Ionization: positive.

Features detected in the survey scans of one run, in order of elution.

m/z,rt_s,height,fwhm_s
585.109,236,4.9e3,2
759.570,236,6.2e3,20
124.086,236,5.9e3,56
595.126,237,6.0e3,2
594.877,237,5.5e3,2
606.132,237,6.9e3,2
607.373,237,6.5e3,2
605.884,237,5.2e3,2
617.138,237,7.1e3,3
618.630,238,5.4e3,2
616.892,238,6.4e3,2
618.379,238,6.0e3,2
628.149,238,9.1e3,2
629.385,238,7.1e3,2
629.133,238,6.8e3,2
627.896,238,6.8e3,2
239.969,238,6.3e3,3
638.904,239,9.7e3,2
639.155,239,1.1e4,2
640.144,239,8.3e3,2
846.193,239,5.5e3,2
847.843,239,5.0e3,1
515.922,239,5.0e3,2
641.637,239,4.9e3,2
650.166,239,1.4e4,2
524.524,239,6.2e3,2
760.581,239,5.8e3,17
523.738,239,5.1e3,2
651.397,240,1.2e4,2
649.909,240,1.0e4,2
651.148,240,9.1e3,2
524.726,240,8.2e3,2
524.929,240,5.3e3,2
523.535,240,4.9e3,2
661.169,240,1.5e4,2
662.403,240,1.4e4,2
660.916,240,1.2e4,2
533.534,240,1.1e4,2
662.156,240,1.1e4,3
532.542,240,9.2e3,2
533.732,240,7.8e3,2
534.321,240,6.5e3,1
652.645,240,5.8e3,3
532.741,240,5.6e3,2
661.670,240,5.5e3,2
532.343,240,5.5e3,1
673.413,240,1.6e4,2
542.340,240,1.5e4,2
673.164,240,1.3e4,2
671.923,240,1.2e4,2
542.536,240,1.2e4,2
533.329,240,8.9e3,2
534.525,240,6.9e3,2
542.735,240,5.2e3,2
672.175,241,1.9e4,2
542.135,241,1.5e4,2
550.155,241,1.4e4,2
541.349,241,1.2e4,2
674.661,241,8.6e3,2
551.543,241,7.2e3,2
538.929,241,6.9e3,2
890.559,241,6.5e3,2
891.536,241,5.0e3,2
273.955,241,7.4e3,7
151.035,241,6.9e3,59
551.147,241,2.3e4,2
683.182,241,2.2e4,2
550.943,241,1.8e4,2
549.954,241,1.6e4,2
551.348,241,1.6e4,2
552.138,241,1.5e4,2
550.349,241,1.5e4,2
682.929,241,1.4e4,2
684.169,241,1.3e4,2
551.935,241,1.0e4,2
559.353,241,8.9e3,2
685.665,241,8.7e3,2
546.746,241,7.3e3,2
547.736,241,6.3e3,2
684.921,241,5.9e3,2
906.885,241,5.8e3,2
550.552,241,5.8e3,2
678.919,241,5.5e3,3
559.947,242,3.1e4,2
694.187,242,2.8e4,2
558.957,242,2.8e4,2
559.750,242,2.6e4,2
560.147,242,2.4e4,2
559.160,242,2.4e4,2
695.426,242,2.2e4,2
560.942,242,2.0e4,2
693.939,242,1.8e4,2
695.677,242,1.7e4,2
560.740,242,1.5e4,2
560.349,242,1.0e4,2
696.420,242,9.9e3,2
919.234,242,9.8e3,2
920.892,242,8.3e3,2
555.353,242,5.3e3,2
568.753,242,4.2e4,2
568.553,242,3.2e4,2
705.194,242,3.0e4,2
567.764,242,2.9e4,2
569.748,242,2.8e4,2
568.955,242,2.7e4,2
706.435,242,2.6e4,2
567.965,242,2.1e4,2
706.183,242,2.1e4,2
567.561,242,2.0e4,2
569.543,242,1.9e4,2
569.947,242,1.7e4,2
707.677,242,1.3e4,2
569.154,242,1.2e4,2
696.669,242,1.2e4,2
933.909,242,1.1e4,2
707.426,242,1.0e4,2
564.358,242,9.9e3,1
570.147,242,9.1e3,2
935.563,242,8.5e3,2
565.545,242,7.8e3,2
700.935,242,7.1e3,3
564.155,242,6.5e3,1
570.926,242,5.6e3,2
708.656,242,5.0e3,1
704.946,242,2.2e4,2
565.349,242,1.2e4,2
573.161,242,1.2e4,2
570.743,242,9.2e3,2
574.353,242,9.1e3,1
564.561,242,8.0e3,2
572.958,242,5.9e3,2
934.912,242,5.8e3,2
589.953,242,5.1e3,1
576.568,243,4.2e4,2
577.358,243,4.0e4,2
577.760,243,3.9e4,2
578.554,243,3.4e4,1
716.201,243,3.4e4,2
717.441,243,3.1e4,2
576.769,243,2.9e4,2
576.366,243,2.7e4,2
578.353,243,2.5e4,2
715.951,243,2.4e4,2
578.754,243,2.3e4,2
717.190,243,2.2e4,2
576.969,243,1.6e4,2
950.570,243,1.4e4,2
948.583,243,1.4e4,2
716.705,243,1.4e4,2
574.151,243,1.3e4,2
717.941,243,1.2e4,2
578.952,243,1.2e4,2
579.544,243,1.1e4,2
573.949,243,9.7e3,2
579.749,243,6.6e3,2
591.335,243,5.6e3,2
585.577,243,4.1e4,2
727.207,243,3.8e4,2
587.359,243,3.6e4,2
585.172,243,3.4e4,2
728.446,243,3.2e4,2
587.558,243,2.9e4,2
586.767,243,2.7e4,2
726.955,243,2.4e4,2
728.195,243,2.2e4,2
414.336,243,1.9e4,2
577.957,243,1.6e4,2
727.709,243,1.6e4,2
587.760,243,1.5e4,2
581.968,243,1.5e4,2
729.688,243,1.5e4,2
963.257,243,1.4e4,2
582.956,243,1.4e4,2
718.684,243,1.4e4,2
588.346,243,1.3e4,2
728.948,243,1.3e4,2
583.159,243,1.1e4,2
582.757,243,9.9e3,2
582.168,243,9.9e3,2
718.430,243,9.3e3,2
722.948,243,7.2e3,2
966.567,243,6.2e3,1
607.762,243,5.1e3,1
595.572,243,3.0e4,2
587.154,243,2.5e4,2
585.774,243,1.8e4,2
740.693,243,1.7e4,2
590.770,243,1.7e4,2
590.976,243,1.4e4,2
964.915,243,1.2e4,2
586.961,243,1.1e4,2
591.963,243,1.0e4,2
595.764,243,8.8e3,2
592.541,243,7.6e3,2
599.144,243,6.5e3,2
589.136,243,6.1e3,1
727.975,243,5.6e3,2
597.542,243,5.2e3,2
600.141,243,5.2e3,2
594.376,243,4.6e4,2
